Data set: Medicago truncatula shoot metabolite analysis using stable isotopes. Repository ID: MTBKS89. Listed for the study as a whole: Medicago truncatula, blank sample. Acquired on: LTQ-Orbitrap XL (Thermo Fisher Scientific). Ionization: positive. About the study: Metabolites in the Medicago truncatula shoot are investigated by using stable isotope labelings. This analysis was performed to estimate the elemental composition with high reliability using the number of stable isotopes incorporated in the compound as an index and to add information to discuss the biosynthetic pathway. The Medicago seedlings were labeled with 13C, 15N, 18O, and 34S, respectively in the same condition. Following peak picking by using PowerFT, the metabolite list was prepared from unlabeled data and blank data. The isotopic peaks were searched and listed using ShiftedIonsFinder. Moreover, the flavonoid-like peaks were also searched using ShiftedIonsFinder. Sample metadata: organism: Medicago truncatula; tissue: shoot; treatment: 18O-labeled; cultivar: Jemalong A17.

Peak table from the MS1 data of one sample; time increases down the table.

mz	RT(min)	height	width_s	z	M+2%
411.125	22.90	1.5e5	12	1	-
442.193	22.90	1.5e5	8	-	-
420.072	22.90	1.2e5	12	-	-
618.240	22.90	1.1e5	12	1	-
249.061	22.92	6.1e5	10	1	13
569.211	22.92	4.8e5	8	2	-
313.129	22.92	4.3e5	10	1	-
405.116	22.92	3.7e5	10	1	10
213.040	22.92	3.3e5	10	-	-
615.214	22.92	2.9e5	6	1	23
421.080	22.92	2.9e5	10	1	-
227.128	22.92	2.8e5	10	1	-
105.018	22.92	2.8e5	10	-	-
752.288	22.92	2.7e5	6	2	-
386.239	22.92	2.6e5	10	1	-
385.164	22.92	2.4e5	10	1	-
777.278	22.92	2.3e5	8	1	23
391.194	22.92	2.1e5	10	1	-
212.063	22.92	2.1e5	10	-	-
204.059	22.92	1.9e5	10	-	-
426.198	22.92	1.6e5	10	-	-
383.159	22.92	1.2e5	10	-	-
153.055	22.92	1.2e5	10	-	-
145.050	22.92	1.1e5	10	-	-
489.232	22.92	1.0e5	10	-	-
776.356	22.95	6.9e5	8	1	26
397.196	22.95	4.8e5	8	1	12
781.312	22.95	3.9e5	8	1	30
759.330	22.98	2.9e5	9	1	29
399.142	23.00	3.5e5	8	2	-
617.236	23.00	1.6e5	8	-	-
347.149	23.00	1.1e5	8	-	-
548.227	23.03	7.0e5	9	1	30
236.579	23.03	3.2e5	13	2	-
546.223	23.03	3.2e5	9	1	-
807.327	23.05	6.5e5	8	1	23
412.150	23.05	6.5e5	6	2	-
357.155	23.05	5.6e5	10	1	-
431.123	23.05	4.5e5	10	1	11
127.112	23.05	3.5e5	13	1	-
109.101	23.05	3.1e5	11	-	-
431.132	23.05	3.0e5	10	1	17
829.309	23.05	2.8e5	6	1	29
823.292	23.05	2.6e5	6	1	27
752.354	23.05	2.1e5	8	-	-
447.096	23.05	2.0e5	10	1	-
217.067	23.05	1.9e5	10	-	-
709.310	23.05	1.9e5	10	1	87
584.238	23.05	1.9e5	8	1	-
437.140	23.05	1.7e5	10	-	-
225.071	23.05	1.4e5	10	2	-
707.304	23.05	1.3e5	8	1	-
507.139	23.05	1.1e5	10	1	-
468.208	23.05	1.0e5	10	-	-
480.201	23.08	3.3e5	8	1	-
478.197	23.08	1.8e5	8	-	-
537.241	23.08	1.4e5	15	1	-
331.164	23.11	4.1e5	9	1	-
349.175	23.11	3.3e5	9	1	-
473.191	23.11	2.5e5	10	1	-
471.269	23.11	2.2e5	9	1	-
169.111	23.11	1.8e5	9	-	-
469.265	23.11	1.8e5	7	1	-
366.201	23.11	1.5e5	9	-	-
167.107	23.11	1.3e5	7	-	-
329.160	23.11	1.2e5	9	-	-
248.113	23.14	4.0e5	9	1	-
214.578	23.14	1.4e5	9	-	-
821.206	23.14	1.3e5	9	1	60
430.171	23.20	4.6e5	8	1	-
395.134	23.20	3.2e5	8	-	-
435.127	23.20	1.9e5	8	-	-
377.124	23.20	1.0e5	9	-	-
182.191	23.23	3.2e5	9	-	-
428.242	23.23	2.2e5	9	1	-
426.238	23.23	1.1e5	9	-	-
351.158	23.26	6.2e5	10	1	-
349.153	23.26	3.7e5	9	1	-
442.229	23.26	2.8e5	9	1	-
797.335	23.26	2.8e5	8	1	-
451.218	23.26	2.7e5	8	1	10
471.258	23.26	2.6e5	14	1	16
425.202	23.26	2.1e5	9	1	17
447.184	23.26	1.7e5	9	-	-
473.200	23.26	1.6e5	8	1	-
775.353	23.26	1.4e5	7	-	-
795.331	23.26	1.4e5	8	1	-
469.254	23.26	1.2e5	16	1	-
412.150	23.29	6.7e5	8	2	-
431.123	23.29	4.6e5	10	1	-
127.112	23.29	4.0e5	6	1	-
236.578	23.29	3.8e5	10	2	-
109.101	23.29	3.4e5	10	1	-
608.234	23.29	3.1e5	6	2	-
431.132	23.29	2.8e5	8	1	-
437.140	23.29	2.0e5	8	1	-
217.067	23.29	1.8e5	10	2	-
823.292	23.29	1.8e5	8	1	24
447.096	23.29	1.6e5	10	1	-
468.245	23.29	1.6e5	8	-	-
